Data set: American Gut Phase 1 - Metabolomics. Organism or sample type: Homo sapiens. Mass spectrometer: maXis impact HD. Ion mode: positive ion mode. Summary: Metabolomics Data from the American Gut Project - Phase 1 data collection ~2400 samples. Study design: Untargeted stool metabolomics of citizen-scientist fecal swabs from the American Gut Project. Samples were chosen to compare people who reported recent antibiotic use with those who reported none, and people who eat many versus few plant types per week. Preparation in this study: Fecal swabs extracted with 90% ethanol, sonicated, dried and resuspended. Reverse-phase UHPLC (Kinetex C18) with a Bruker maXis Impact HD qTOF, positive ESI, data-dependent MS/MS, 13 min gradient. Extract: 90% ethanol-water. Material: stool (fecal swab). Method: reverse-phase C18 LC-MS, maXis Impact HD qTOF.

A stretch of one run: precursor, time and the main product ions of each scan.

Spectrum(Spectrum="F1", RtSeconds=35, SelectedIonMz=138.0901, mass=[121.0640,122.0690,138.0909], rel_int=[100,5,10])

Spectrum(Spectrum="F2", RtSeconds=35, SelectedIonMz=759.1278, mass=[92.9427,121.0633,138.0920,139.0939,247.9315,331.9555,477.9883,540.0016,558.0251,622.0291,623.0253,624.0533], rel_int=[3,20,40,3,4,4,5,5,3,100,10,4])

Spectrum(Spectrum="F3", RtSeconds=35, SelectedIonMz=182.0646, mass=[97.9692,111.0454,113.9633,119.0424,131.9651,135.9402,136.0790,139.0382,143.0339,158.9695,159.9679,165.0510,166.0504,167.0426], rel_int=[62,50,58,49,53,42,100,33,46,38,83,43,58,40])

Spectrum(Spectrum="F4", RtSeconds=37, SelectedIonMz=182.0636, mass=[97.9681,102.9455,111.9700,113.9613,114.0625,119.9987,125.0662,136.0737,139.9611,141.9324,141.9621,142.9463,148.0421,152.0066,157.9722,158.9750,159.9632,163.9382,165.0484,166.0487,167.0420,182.0662], rel_int=[21,5,7,9,3,3,5,7,6,4,9,5,4,4,10,5,14,4,8,4,17,100])

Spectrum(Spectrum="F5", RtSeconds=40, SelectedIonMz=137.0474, mass=[113.0269,114.0903,119.0346,121.0652,137.0464], rel_int=[7,11,16,12,100])

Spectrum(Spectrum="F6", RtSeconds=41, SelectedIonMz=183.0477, mass=[97.9665,98.9666,113.9625,115.9751,126.0237,126.9655,130.9809,136.0762,141.9580,142.9591,155.0682,155.1056,158.9687,159.9677,165.0341,165.0599,166.0362,167.0411,168.0205,168.0461,170.0333,183.0509], rel_int=[51,13,26,9,10,5,6,17,91,6,8,6,7,63,12,8,5,13,6,7,6,100])

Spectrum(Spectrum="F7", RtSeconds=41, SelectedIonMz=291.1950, mass=[116.9845,142.1228,147.0768,157.1300,159.1479,164.1072,171.1489,175.0194,176.0645,179.0692,181.1342,201.1559,230.2359,232.0889,235.0520,237.1593,238.1445,249.0359,255.1657,274.1263,283.9268,289.1381], rel_int=[6,6,7,7,7,5,7,7,8,8,12,7,7,6,6,100,16,7,7,5,6,9])

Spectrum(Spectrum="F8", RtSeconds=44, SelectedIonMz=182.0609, mass=[97.9699,106.9430,112.0847,113.9630,119.0676,120.9168,121.0656,126.0151,126.9745,136.0743,136.9343,141.9580,150.0548,155.0557,157.9749,159.9684,160.0226,164.0710,165.0373,165.0964,167.0418,177.9768], rel_int=[15,9,12,44,19,10,11,10,12,10,10,58,13,13,16,100,12,15,12,9,25,25])

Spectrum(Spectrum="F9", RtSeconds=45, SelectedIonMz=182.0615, mass=[97.9678,113.9610,114.9837,118.9435,126.0250,127.0591,136.0770,137.0774,140.9817,141.9595,145.0339,150.9786,159.9684,164.0699,165.0381,179.9872], rel_int=[86,27,21,26,27,28,23,24,25,64,29,21,100,30,22,20])

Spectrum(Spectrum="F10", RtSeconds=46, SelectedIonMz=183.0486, mass=[97.9665,98.9715,105.0333,113.9614,115.9777,125.9583,131.9756,136.0697,136.9508,141.9557,146.0755,150.0504,154.9645,155.0552,159.9687,160.9678,165.0447,177.9821,179.9858,183.0497], rel_int=[32,6,9,15,7,6,40,6,7,31,9,7,8,22,100,10,6,9,11,63])

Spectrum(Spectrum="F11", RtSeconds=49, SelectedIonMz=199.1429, mass=[100.0745,100.9438,101.0803,114.9722,129.9523,152.0743,174.9689,175.0020,176.9702,192.9820], rel_int=[100,5,5,11,6,9,8,6,13,5])

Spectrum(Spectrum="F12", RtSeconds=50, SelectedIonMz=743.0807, mass=[123.0482,220.9936,306.0057,313.0172,332.1313,346.9518,373.0227,377.9252,441.9159,447.3311,459.1298,512.1124,526.3819,540.0193,561.9638,622.0350,623.0345,630.4361,643.9044,644.0087,645.0164,647.8158], rel_int=[7,8,8,13,6,7,12,7,9,8,9,12,6,9,9,8,7,9,9,100,32,8])

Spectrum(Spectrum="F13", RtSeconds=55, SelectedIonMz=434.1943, mass=[154.0407,167.0818,172.0549,176.1533,208.9999,215.1864,225.1742,239.0199,245.0195,257.1316,266.2036,267.7848,267.8626,284.9525,336.0637,337.0887,344.0409,372.0720,374.1638,375.1487,387.9731,392.1726], rel_int=[70,58,58,88,70,63,55,72,75,100,80,58,60,58,85,70,58,55,72,55,53,65])

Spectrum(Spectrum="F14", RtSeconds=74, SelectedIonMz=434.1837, mass=[127.0881,129.1392,135.0621,152.0952,169.0959,197.0645,201.0682,202.0489,226.1234,240.1773,243.0522,246.1307,256.8930,278.9341,280.0905,301.1822,306.1431,367.0526,392.1780,416.1581,417.1829,434.1901], rel_int=[12,4,4,4,8,4,15,4,4,8,4,5,3,4,4,5,4,4,7,5,5,100])

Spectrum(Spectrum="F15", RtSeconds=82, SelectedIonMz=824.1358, mass=[131.0633,174.0928,186.0925,187.0921,201.0715,203.1169,259.1083,380.4225,395.9550,436.9846,477.9982,490.9541,559.0366,561.1235,609.0325,644.0170,646.5836,659.8759,661.4736,677.9977,750.6693,778.0306], rel_int=[14,29,56,13,11,100,8,10,8,12,12,8,9,9,11,11,11,12,10,9,11,13])

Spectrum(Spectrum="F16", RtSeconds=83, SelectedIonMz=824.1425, mass=[174.0895,184.0798,186.0913,187.0968,188.0976,201.0730,203.1173,204.1189,205.1265,250.9039,277.1286,303.8782,326.9903,334.8518,471.0416,506.9803,573.9291,574.9237,622.0366,623.9823,705.9925,778.0446], rel_int=[16,14,42,10,8,8,100,23,12,7,7,7,7,8,8,7,8,7,10,7,15,7])

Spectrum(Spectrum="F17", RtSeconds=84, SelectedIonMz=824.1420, mass=[159.0701,174.0910,175.0957,186.0926,202.9673,203.0589,203.1168,204.1128,223.0570,296.8681,310.2382,382.9756,384.9059,442.0007,470.1511,614.5799,622.0190,631.9516,647.0919,678.0052,716.0394,809.7347], rel_int=[7,23,6,33,10,7,100,15,7,8,8,7,6,7,7,6,7,8,7,10,9,7])

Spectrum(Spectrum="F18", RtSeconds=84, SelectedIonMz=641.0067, mass=[231.8423,241.0987,294.9326,308.0394,311.9587,327.9661,340.0893,379.0301,423.0590,433.8079,438.7978,466.5331,488.1357,494.0209,497.1325,517.9732,527.9473,562.0071,564.9254,567.1535,602.0239,641.0155], rel_int=[42,67,47,67,40,69,58,40,56,53,42,53,64,44,56,62,53,62,56,89,100,91])

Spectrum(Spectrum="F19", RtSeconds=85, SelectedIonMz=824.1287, mass=[156.0760,174.0936,186.0680,186.0910,203.0481,203.1179,204.1207,242.1026,245.9317,403.0580,413.3878,453.0016,479.7345,516.5312,539.9195,622.0199,691.9532,695.0875,701.0793,710.1098,742.0715,797.9354], rel_int=[6,20,6,40,5,100,22,6,5,6,5,6,6,6,5,12,6,5,6,5,5,5])

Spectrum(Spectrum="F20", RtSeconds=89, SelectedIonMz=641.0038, mass=[163.0273,210.9018,240.9379,246.9797,275.1133,293.0172,326.1290,355.0476,399.1723,401.1228,425.9955,472.0091,493.1628,532.0176,546.8771,553.1445,582.0162,583.0055,584.0568,587.1240,602.0118,641.0085], rel_int=[38,52,35,39,32,34,27,24,23,24,23,24,30,32,28,52,55,25,34,28,79,100])

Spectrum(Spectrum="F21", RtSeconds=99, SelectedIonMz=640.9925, mass=[215.9490,223.0914,272.0373,336.8525,340.0312,376.0506,381.0999,400.0788,419.0272,424.8738,426.9468,463.1732,513.9695,599.1024,601.9920,602.0255,617.2198,622.0148,623.0414,631.0646,638.2480,639.2058], rel_int=[74,45,55,74,40,62,40,50,62,50,71,100,79,50,71,67,45,40,71,76,43,45])

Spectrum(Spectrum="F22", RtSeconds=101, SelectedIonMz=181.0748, mass=[95.9718,113.9619,123.0392,126.0168,131.9693,134.9407,136.0307,148.0356,151.0182,151.0682,153.0556,154.0458,157.9708,159.9703,159.9910,181.0711], rel_int=[6,7,10,5,5,8,10,7,10,7,5,12,7,8,7,100])

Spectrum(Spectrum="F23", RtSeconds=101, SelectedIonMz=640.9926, mass=[175.0357,250.9705,253.0701,303.1587,351.9573,385.9198,409.0932,433.1245,469.8273,514.3087,519.0002,526.0359,549.0406,563.2196,570.6848,602.0222,606.7946,610.7778,614.9169,619.9200,622.0219,640.9993], rel_int=[11,14,13,14,13,12,11,15,19,13,11,13,12,12,21,39,16,16,14,15,13,100])

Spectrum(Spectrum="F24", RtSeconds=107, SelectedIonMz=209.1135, mass=[107.0704,145.9269,147.0891,148.0729,149.0174,149.0660,162.0067,163.8532,175.0956,179.9247,181.9219,184.9712,187.0055,190.0831,191.1458,202.9790], rel_int=[28,29,41,23,19,37,40,52,23,28,33,100,38,20,27,26])

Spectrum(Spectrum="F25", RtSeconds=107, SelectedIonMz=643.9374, mass=[175.1158,190.9798,245.0656,247.9291,311.9509,330.8832,349.8578,362.0838,372.0072,381.0402,395.9897,402.0202,447.4715,455.9998,464.9430,496.9842,546.9266,554.0764,602.0277,603.0153,641.0052,642.0073], rel_int=[33,22,28,22,20,31,21,24,22,26,47,32,21,28,33,24,20,28,61,23,100,32])

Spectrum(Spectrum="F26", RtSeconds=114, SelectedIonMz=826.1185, mass=[188.0680,205.0982,219.0393,223.1109,248.9834,270.0014,285.9442,393.9750,403.0880,413.9713,468.0270,540.0287,544.0092,545.0645,621.7797,621.9601,622.0323,623.0193,624.0281,643.9963,685.6569,701.9623], rel_int=[10,32,4,6,5,5,5,6,6,5,6,5,8,7,5,8,100,18,6,6,5,5])

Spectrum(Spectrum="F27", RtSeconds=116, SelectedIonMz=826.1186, mass=[159.1271,188.0700,189.0728,205.0957,206.0992,270.9811,326.1149,335.9359,391.9562,393.9688,407.0174,415.9795,433.9764,540.0164,541.0190,577.2167,578.6496,622.0301,623.0352,625.5355,633.9838,699.0768], rel_int=[6,13,4,19,12,6,4,4,4,7,5,4,4,15,6,4,4,100,13,4,4,5])

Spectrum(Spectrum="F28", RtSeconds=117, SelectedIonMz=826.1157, mass=[118.0625,175.1944,188.0705,189.0713,205.0953,267.9426,274.9323,411.1819,451.2770,473.4463,475.9996,477.9876,478.0203,482.0224,493.1646,540.0077,558.0237,622.0281,623.0276,624.0303,650.4266,809.0752], rel_int=[4,4,34,8,29,6,7,4,5,6,5,6,5,5,5,7,10,100,15,5,5,5])

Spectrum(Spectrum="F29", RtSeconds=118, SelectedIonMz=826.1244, mass=[168.9434,188.0709,205.0955,206.1019,279.0586,290.9193,291.9322,334.9465,349.0720,390.8269,393.9675,411.9206,414.9615,441.9926,459.8899,539.9868,541.0063,558.8304,622.0287,622.9478,623.0338,745.1675], rel_int=[3,11,25,3,3,3,3,5,3,3,3,3,3,3,3,3,4,5,100,3,20,4])

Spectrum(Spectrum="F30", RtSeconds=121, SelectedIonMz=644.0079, mass=[205.0276,270.9099,286.9330,298.0199,315.1366,344.1524,363.9778,369.0641,388.8877,440.0108,448.9303,450.8501,476.9577,496.1127,498.4126,547.1559,548.8613,602.0193,603.0453,634.1346,641.0071,644.0120], rel_int=[9,8,8,9,9,10,9,7,10,7,9,12,11,8,13,8,8,23,17,8,18,100])
